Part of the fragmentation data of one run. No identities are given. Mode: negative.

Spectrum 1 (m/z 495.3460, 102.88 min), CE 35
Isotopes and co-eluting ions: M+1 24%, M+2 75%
# High [>40%]
431.0525	477.4160
# Mid [10-40%]
433.1483	451.4855	476.4720	478.5097	479.3227
# Low [<10%]
437.4706	449.4244	480.3093

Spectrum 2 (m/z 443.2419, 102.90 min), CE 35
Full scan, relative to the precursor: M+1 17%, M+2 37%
# High [>40%]
399.3664	407.3687
# Mid [10-40%]
363.2272	382.4507	383.3206	389.9163	425.5169	439.2363
# Low [<10%]
258.9400	396.4740

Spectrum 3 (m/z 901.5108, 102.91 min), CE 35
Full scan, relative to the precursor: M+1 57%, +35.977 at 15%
# High [>40%]
755.6009	756.5786
# Low [<10%]
737.5837	738.5536

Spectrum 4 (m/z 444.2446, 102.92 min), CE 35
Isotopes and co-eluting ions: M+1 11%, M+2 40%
# High [>40%]
387.4771	388.2859	399.3351	400.1618	407.4706	408.4699	426.4770
# Mid [10-40%]
381.2820	401.4207	415.2584

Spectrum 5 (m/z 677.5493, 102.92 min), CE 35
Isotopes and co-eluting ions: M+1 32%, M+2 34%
# High [>40%]
593.1193	613.2254	615.9222	617.5546	633.6301	659.5604
# Mid [10-40%]
598.9470	614.6312	621.7170	631.4748

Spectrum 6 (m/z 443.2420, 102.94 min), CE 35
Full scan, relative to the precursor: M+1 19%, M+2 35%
# High [>40%]
399.4140	407.4155	425.3758
# Mid [10-40%]
353.4034
# Low [<10%]
293.1230	297.2893	371.1599	415.5034	424.3483	427.0876

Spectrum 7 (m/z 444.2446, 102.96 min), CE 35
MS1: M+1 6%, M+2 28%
# High [>40%]
387.3300	399.2873	400.2972	407.4606	408.4219
# Mid [10-40%]
313.3239	385.3819	389.4126	391.9765	397.2524

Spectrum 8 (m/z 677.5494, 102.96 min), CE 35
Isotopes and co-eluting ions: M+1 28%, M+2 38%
# High [>40%]
612.9794	615.4984	659.5123
# Mid [10-40%]
269.1992	589.5296	592.9074	605.3691	631.3716	633.4262	660.1445

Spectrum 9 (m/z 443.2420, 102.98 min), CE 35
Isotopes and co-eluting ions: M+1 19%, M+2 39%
# High [>40%]
407.2154	425.3678
# Mid [10-40%]
387.4498	389.4701	399.3251
# Low [<10%]
291.0652	355.3082	384.8466	397.9869	439.5265

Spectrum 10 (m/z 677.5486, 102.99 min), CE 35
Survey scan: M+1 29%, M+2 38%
# High [>40%]
633.7715	659.4205
# Mid [10-40%]
395.4638	583.4703	593.0878	613.1340	615.6766	617.6006	623.5666	632.4965

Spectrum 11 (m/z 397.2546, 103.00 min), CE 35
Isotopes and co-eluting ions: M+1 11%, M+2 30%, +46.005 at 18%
# High [>40%]
325.3873	353.2874	379.3077
# Mid [10-40%]
335.4006	343.3737	351.4336
# Low [<10%]
311.2515	326.2829	337.1870	354.0541

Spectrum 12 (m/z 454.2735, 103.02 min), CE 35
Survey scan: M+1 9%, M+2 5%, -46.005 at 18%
# High [>40%]
408.3427
# Mid [10-40%]
407.3461
# Low [<10%]
409.4994	435.4822	436.2336

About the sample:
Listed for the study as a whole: Petroselinum crispum, blank sample
MS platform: LTQ-FT (Thermo Fisher Scientific)
Run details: cultivar: Paramount; organism: Petroselinum crispum; treatment: cultivation shelf grown, 15N labeled; tissue: shoot
Study: LC-MS analysis of parsley
